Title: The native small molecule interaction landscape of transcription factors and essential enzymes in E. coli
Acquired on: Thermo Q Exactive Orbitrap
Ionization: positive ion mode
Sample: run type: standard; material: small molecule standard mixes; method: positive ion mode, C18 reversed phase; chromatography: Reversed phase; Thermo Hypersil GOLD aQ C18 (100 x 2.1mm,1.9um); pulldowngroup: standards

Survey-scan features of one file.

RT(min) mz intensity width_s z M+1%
1.97 239.006 6.5e4 4 - -
1.97 246.019 6.4e4 6 - -
1.97 263.027 5.8e4 4 - -
1.97 263.993 5.1e4 4 - -
1.97 310.017 5.0e4 4 - -
1.97 390.942 4.9e4 4 - -
1.97 204.980 4.7e4 7 - -
1.97 153.074 4.6e4 4 - -
1.97 354.897 4.5e4 6 - -
1.97 363.954 4.3e4 6 - -
1.97 222.991 4.3e4 4 - -
1.97 238.958 4.3e4 7 - -
1.97 264.029 4.2e4 4 - -
1.97 235.998 4.1e4 4 - -
1.97 281.000 4.0e4 4 - -
1.97 367.905 4.0e4 4 - -
1.97 267.048 3.9e4 4 - -
1.97 253.022 3.9e4 6 - -
1.97 185.012 3.9e4 4 - -
1.97 359.924 3.8e4 4 - -
1.97 217.998 3.8e4 4 - -
1.97 340.944 3.8e4 6 - -
1.97 264.983 3.7e4 4 - -
1.97 214.964 3.5e4 4 - -
1.97 320.002 3.4e4 4 - -
1.97 199.977 3.3e4 4 - -
1.97 323.996 3.3e4 4 - -
1.97 200.984 3.2e4 4 - -
1.97 227.176 3.2e4 26 - -
1.97 250.986 3.1e4 6 - -
1.97 231.016 3.0e4 4 - -
1.97 277.004 3.0e4 4 - -
1.97 330.943 2.9e4 4 - -
1.97 215.040 2.8e4 4 - -
1.97 295.965 2.7e4 4 - -
1.97 350.977 2.7e4 4 - -
1.97 384.947 2.7e4 4 - -
1.97 349.939 2.6e4 6 - -
1.97 241.001 2.5e4 4 - -
1.97 292.239 2.5e4 16 - -
1.97 249.055 2.5e4 4 - -
1.97 358.916 2.2e4 4 - -
1.97 335.923 2.2e4 4 - -
1.97 313.975 2.2e4 4 - -
1.97 248.018 2.0e4 4 - -
1.97 228.980 1.6e4 7 - -
1.97 463.843 1.5e4 6 - -
1.97 164.967 1.4e4 39 - -
1.97 179.000 1.3e4 103 - -
1.97 280.994 1.2e4 10 - -
1.97 481.855 9.9e3 27 - -
1.99 175.018 1.1e4 6 - -
1.99 196.003 1.1e4 66 - -
2.01 252.160 3.4e4 7 - -
2.01 246.197 1.2e4 16 - -
2.01 203.000 1.0e4 8 - -
2.03 196.170 2.5e4 6 - -
2.03 355.070 1.5e4 137 - -
2.03 267.938 1.0e4 41 - -
2.03 206.045 1.0e4 62 - -
2.04 199.097 4.4e4 6 - -
2.04 328.223 3.3e4 4 - -
2.04 309.937 1.5e4 128 - -
2.04 308.234 1.5e4 10 - -
2.04 362.872 1.4e4 41 - -
2.04 259.181 1.1e4 7 - -
2.04 417.840 1.1e4 18 - -
2.04 184.970 1.0e4 21 - -
2.04 208.982 8.8e3 26 - -
2.04 411.848 8.6e3 8 - -
2.06 332.234 4.1e4 11 - -
2.06 312.208 3.4e4 17 - -
2.06 349.825 1.3e4 35 - -
2.06 332.858 1.1e4 32 - -
2.06 179.880 1.1e4 20 - -
2.06 294.884 9.2e3 8 - -
2.08 282.913 9.5e3 20 - -
2.08 209.892 9.2e3 40 - -
2.08 315.913 8.8e3 19 - -
2.08 188.896 7.8e3 7 - -
2.10 159.092 5.2e4 7 - -
2.10 354.888 8.9e3 9 - -
2.10 256.887 6.7e3 11 - -
2.12 313.149 2.6e4 20 - -
2.12 291.937 1.1e4 21 - -
2.12 383.866 1.1e4 32 - -
2.12 394.809 8.9e3 22 - -
2.12 283.897 8.4e3 11 - -
2.12 229.217 8.1e3 16 - -
2.14 349.076 1.9e4 4 - -
2.14 160.076 1.3e4 10 - -
2.14 266.938 1.3e4 41 - -
2.14 254.844 1.2e4 58 - -
2.14 324.914 1.1e4 14 - -
2.14 274.909 9.9e3 13 - -
2.16 276.207 1.4e5 17 1 19
2.16 264.912 1.5e4 17 - -
2.16 174.092 1.5e4 12 - -
2.16 179.034 1.4e4 17 - -
2.16 284.171 1.1e4 13 - -
2.16 336.803 1.1e4 30 - -
2.16 200.201 1.0e4 18 - -
2.16 213.886 9.6e3 29 - -
2.17 343.051 4.4e4 6 - -
2.17 345.049 2.3e4 4 - -
2.17 325.192 1.5e4 13 - -
2.17 307.915 7.9e3 10 - -
2.19 237.980 9.5e4 6 - -
2.19 377.028 9.3e4 4 - -
2.19 375.028 9.3e4 4 - -
2.19 227.951 9.3e4 6 - -
2.19 368.996 6.3e4 4 - -
2.19 297.085 5.5e4 4 - -
2.19 217.988 4.8e4 7 - -
2.19 379.024 3.8e4 4 - -
2.19 193.990 2.7e4 4 - -
2.19 229.948 2.2e4 6 - -
2.19 315.994 2.0e4 6 - -
2.19 219.986 1.8e4 6 - -
2.19 254.024 1.2e4 4 - -
2.19 242.930 9.1e3 19 - -
2.21 305.965 2.6e4 6 - -
2.21 299.879 1.7e4 157 - -
2.21 345.346 1.2e4 71 - -
2.21 454.860 1.0e4 40 - -
2.23 169.086 1.6e5 6 1 12
2.23 206.154 1.7e4 6 - -
2.23 259.116 1.3e4 79 - -
2.23 401.822 1.2e4 25 - -
2.23 172.153 8.4e3 19 - -
2.23 211.961 7.3e3 9 - -
2.23 235.871 7.0e3 8 - -
2.25 435.812 2.7e4 132 - -
2.25 167.143 9.3e3 16 - -
2.25 301.934 9.2e3 18 - -
2.25 247.242 8.9e3 17 - -
2.25 371.772 8.3e3 17 - -
2.25 329.929 7.8e3 10 - -
2.27 204.016 1.1e4 41 - -
2.27 349.184 1.0e4 10 - -
2.27 322.900 1.0e4 19 - -
2.27 471.797 9.3e3 19 - -
2.27 236.948 8.5e3 35 - -
2.27 354.888 7.7e3 16 - -
2.29 158.097 5.1e4 12 - -
2.29 447.225 1.1e4 4 - -
2.29 215.034 1.1e4 55 - -
2.29 176.973 9.8e3 40 - -
2.29 209.190 9.2e3 8 - -
2.29 355.896 8.2e3 20 - -
2.29 255.963 7.0e3 7 - -
2.30 245.986 1.7e4 80 - -
2.30 545.816 1.6e4 78 - -
2.30 188.092 1.3e4 137 - -
2.30 328.901 1.2e4 42 - -
2.30 261.006 1.0e4 6 - -
2.30 233.190 8.7e3 17 - -
2.30 158.027 8.5e3 21 - -
2.30 632.278 8.4e3 11 - -
2.30 250.964 8.2e3 7 - -
2.30 213.160 7.5e3 8 - -
2.30 241.180 7.4e3 12 - -
2.30 325.044 7.1e3 18 - -
2.32 386.244 9.8e4 8 1 21
2.32 368.234 6.1e4 7 1 28
2.32 344.228 2.6e4 10 - -
2.32 237.185 1.2e4 32 - -
2.32 249.042 9.2e3 8 - -
2.32 179.064 9.0e3 31 - -
2.32 157.097 7.2e3 26 - -
2.34 181.463 1.4e4 62 - -
2.34 306.942 1.0e4 61 - -
2.34 372.187 1.0e4 4 - -
2.34 528.740 9.2e3 14 - -
2.34 298.871 8.7e3 28 - -
2.36 199.058 1.1e4 28 - -
2.36 314.856 1.1e4 41 - -
2.36 283.227 8.1e3 6 - -
2.38 264.913 1.5e4 12 - -
2.38 281.901 9.4e3 28 - -
2.38 283.897 9.2e3 12 - -
2.40 218.996 1.1e5 6 - -
2.40 193.065 9.8e4 6 - -
2.40 204.008 6.6e4 6 - -
2.40 222.019 5.1e4 6 - -
2.40 218.024 3.5e4 6 - -
2.40 318.920 3.2e4 6 - -
2.40 207.045 2.7e4 4 - -
2.40 175.055 1.9e4 4 - -
2.40 348.967 1.7e4 4 - -
2.40 232.004 1.6e4 8 - -
2.40 292.990 1.4e4 4 - -
2.40 328.197 1.2e4 22 - -
2.40 278.929 1.1e4 42 - -
2.40 266.959 1.0e4 29 - -
2.40 421.833 9.2e3 32 - -
2.42 200.985 1.1e5 6 - -
2.42 205.016 1.1e5 6 - -
2.42 221.060 6.3e4 6 - -
2.42 172.990 5.6e4 6 - -
2.42 174.990 3.9e4 4 - -
2.42 227.040 3.8e4 6 - -
2.42 203.050 3.7e4 4 - -
2.42 207.081 3.3e4 4 - -
2.42 251.004 3.3e4 4 - -
2.42 236.035 3.2e4 4 - -
2.42 187.006 3.1e4 4 - -
2.42 195.061 2.6e4 4 - -
2.42 253.032 2.5e4 4 - -
2.42 246.019 2.4e4 7 - -
2.42 335.959 1.9e4 4 - -
2.42 221.043 1.5e4 10 - -
2.42 189.034 1.2e4 4 - -
2.42 311.170 1.1e4 33 - -
2.42 231.031 1.0e4 23 - -
2.42 301.934 7.3e3 10 - -
2.42 266.978 7.3e3 7 - -
2.43 174.460 2.9e4 49 - -
2.43 229.013 1.4e4 101 - -
2.43 254.160 8.7e3 11 - -
2.43 168.050 8.4e3 27 - -
2.43 175.989 6.7e3 7 - -
2.47 340.260 1.4e5 8 1 17
2.47 171.102 1.2e5 18 1 9
2.47 388.255 4.7e4 6 - -
2.47 371.228 4.3e4 8 - -
2.47 560.766 1.9e4 73 - -
2.47 362.242 1.3e4 7 - -
2.47 178.034 1.2e4 40 - -
2.47 255.196 1.1e4 67 - -
2.47 255.970 1.1e4 39 - -
2.47 248.915 8.9e3 19 - -
2.49 416.213 1.6e4 4 - -
2.49 271.027 1.2e4 21 - -
2.49 195.043 1.0e4 32 - -
2.49 280.942 9.2e3 40 - -
2.49 251.092 8.3e3 14 - -
2.49 239.225 8.0e3 14 - -
2.49 250.125 8.0e3 6 - -
2.51 199.097 1.1e5 4 - -
2.51 159.084 8.9e3 30 - -
2.51 187.127 7.7e3 12 - -
2.53 324.914 8.5e3 9 - -
2.53 237.149 7.3e3 25 - -
2.53 250.964 6.4e3 7 - -
2.55 222.000 3.4e4 129 - -
2.55 372.223 1.7e4 6 - -
2.55 424.318 1.4e4 4 - -
2.55 282.950 1.2e4 60 - -
2.55 293.934 1.0e4 25 - -
2.55 661.313 9.2e3 18 - -
2.55 228.947 8.5e3 32 - -
2.55 278.889 8.3e3 21 - -
2.56 312.208 1.6e4 12 - -
2.56 160.076 1.5e4 8 - -
2.56 316.921 1.5e4 76 - -
2.56 297.279 8.9e3 14 - -
2.56 183.138 8.8e3 19 - -
2.56 160.017 6.7e3 10 - -
2.58 263.089 1.0e5 6 - -
2.58 295.027 8.8e4 6 - -
2.58 241.107 5.6e4 6 - -
2.58 325.129 2.8e4 4 - -
2.58 213.076 2.1e4 6 - -
2.58 311.071 1.9e4 4 - -
2.58 264.912 1.2e4 32 - -
2.60 432.281 5.3e4 4 - -
2.60 415.254 2.5e4 6 - -
2.60 172.112 2.5e4 15 - -
2.60 174.794 1.2e4 42 - -
2.60 294.957 1.2e4 110 - -
2.60 507.079 1.1e4 28 - -
2.60 533.133 1.0e4 47 - -
2.60 227.164 7.6e3 11 - -
2.60 251.000 6.8e3 7 - -
2.60 163.112 6.7e3 6 - -
2.62 177.128 8.5e3 21 - -
2.62 253.947 7.8e3 7 - -
2.66 225.076 3.1e4 14 - -
2.66 193.050 2.5e4 18 - -
2.66 426.276 1.8e4 13 - -
2.66 264.913 1.2e4 4 - -
2.66 221.118 1.1e4 11 - -
2.66 243.029 1.0e4 9 - -
2.68 217.032 7.7e4 81 - -
2.68 346.213 3.9e4 5 - -
2.68 185.081 2.2e4 13 - -
2.68 274.165 1.9e4 14 - -
2.68 172.133 1.7e4 9 - -
2.68 327.009 1.1e4 27 - -
2.68 158.027 9.9e3 7 - -
2.68 213.149 7.6e3 17 - -
2.69 476.307 6.0e4 4 - -
2.69 182.065 2.9e4 91 - -
2.69 402.239 1.2e4 4 - -
2.69 338.280 1.0e4 7 - -
2.69 241.180 9.1e3 12 - -
2.71 158.097 5.8e4 13 - -
2.71 177.055 2.2e4 18 - -
2.71 504.266 2.1e4 4 - -
2.71 459.280 1.7e4 4 - -
2.73 262.014 2.0e5 4 - -
2.73 336.050 1.8e5 4 - -
2.73 317.016 1.6e5 4 - -
2.73 181.047 1.4e5 4 - -
2.73 342.218 1.2e5 6 1 26
2.73 277.001 1.2e5 4 - -
2.73 286.014 1.2e5 4 - -
2.73 275.993 1.2e5 4 - -
2.73 177.034 1.1e5 5 - -
2.73 201.034 1.1e5 4 - -
2.73 221.040 1.1e5 4 - -
2.73 308.982 1.0e5 4 - -
2.73 323.007 9.7e4 4 - -
2.73 318.014 9.7e4 4 - -
2.73 424.996 9.0e4 4 - -
2.73 304.025 8.2e4 4 - -
2.73 295.027 6.6e4 5 - -
2.73 337.022 6.4e4 4 - -
2.73 247.998 6.4e4 4 - -
2.73 291.017 5.9e4 4 - -
2.73 305.072 5.3e4 4 - -
2.73 257.042 5.3e4 5 - -
2.73 179.030 5.3e4 100 - -
2.73 205.029 5.1e4 4 - -
2.73 229.988 4.5e4 4 - -
2.73 481.981 4.2e4 3 - -
2.73 448.969 3.9e4 4 - -
2.73 153.127 3.5e4 8 - -
2.73 249.005 3.3e4 6 - -
2.73 188.984 3.0e4 4 - -
2.73 165.051 2.8e4 8 - -
2.73 233.983 2.3e4 5 - -
2.73 258.019 2.0e4 4 - -
2.73 542.755 2.0e4 86 - -
2.73 265.180 1.7e4 48 - -
2.73 220.003 1.5e4 8 - -
2.73 164.967 1.5e4 43 - -
2.73 250.993 1.4e4 8 - -
2.73 265.967 1.3e4 58 - -
2.73 439.880 1.2e4 93 - -
2.73 275.164 1.2e4 51 - -
2.73 280.994 1.1e4 49 - -
2.73 195.000 1.1e4 9 - -
2.73 253.180 1.0e4 14 - -
2.73 285.243 1.0e4 35 - -
2.73 265.216 1.0e4 8 - -
2.73 449.828 9.9e3 18 - -
2.73 375.791 9.8e3 10 - -
2.73 292.975 9.6e3 10 - -
2.73 174.128 9.2e3 15 - -
2.75 263.089 9.7e4 5 - -
2.75 261.006 8.5e4 5 - -
2.75 289.073 5.2e4 8 - -
2.75 187.217 1.5e4 11 - -
2.75 341.880 1.4e4 103 - -
2.75 273.101 1.4e4 5 - -
2.75 182.097 1.3e4 70 - -
2.75 290.890 1.1e4 27 - -
2.75 151.036 1.1e4 39 - -
2.75 284.171 1.1e4 38 - -
2.75 297.233 9.7e3 14 - -
2.75 206.067 8.0e3 15 - -
2.77 183.062 1.2e5 101 - -
2.77 211.131 4.0e4 9 - -
2.77 271.063 1.5e4 6 - -
2.77 251.201 1.3e4 92 - -
2.77 350.911 1.1e4 42 - -
2.77 283.226 9.8e3 16 - -
2.78 323.022 1.2e5 4 - -
2.78 520.334 4.5e4 4 - -
2.78 229.105 4.2e4 4 - -
2.78 241.107 3.0e4 6 - -
2.78 283.075 2.3e4 5 - -
2.78 255.196 1.2e4 38 - -
2.78 337.932 1.2e4 78 - -
2.78 445.121 1.0e4 60 - -
2.78 271.227 9.2e3 41 - -
2.78 251.000 8.9e3 17 - -
2.78 236.991 8.2e3 11 - -
2.80 328.239 2.8e4 76 - -
2.80 179.071 2.6e4 13 - -
2.80 350.353 1.6e4 55 - -
2.80 151.076 1.4e4 45 - -
2.80 548.291 1.3e4 4 - -
2.80 209.058 1.2e4 68 - -
2.80 276.145 1.1e4 62 - -
2.80 254.889 9.7e3 11 - -
2.82 246.134 3.4e4 6 - -
2.82 252.959 1.9e4 71 - -
2.82 153.034 9.9e3 80 - -
2.82 311.170 9.8e3 16 - -
2.82 531.800 7.8e3 10 - -
2.84 475.326 3.1e4 4 - -
2.84 247.027 2.7e4 9 - -
2.84 279.123 2.4e4 9 - -
2.84 186.128 2.2e4 8 - -
2.84 261.042 1.3e4 8 - -
2.84 165.015 1.1e4 18 - -
2.84 150.969 8.2e3 9 - -
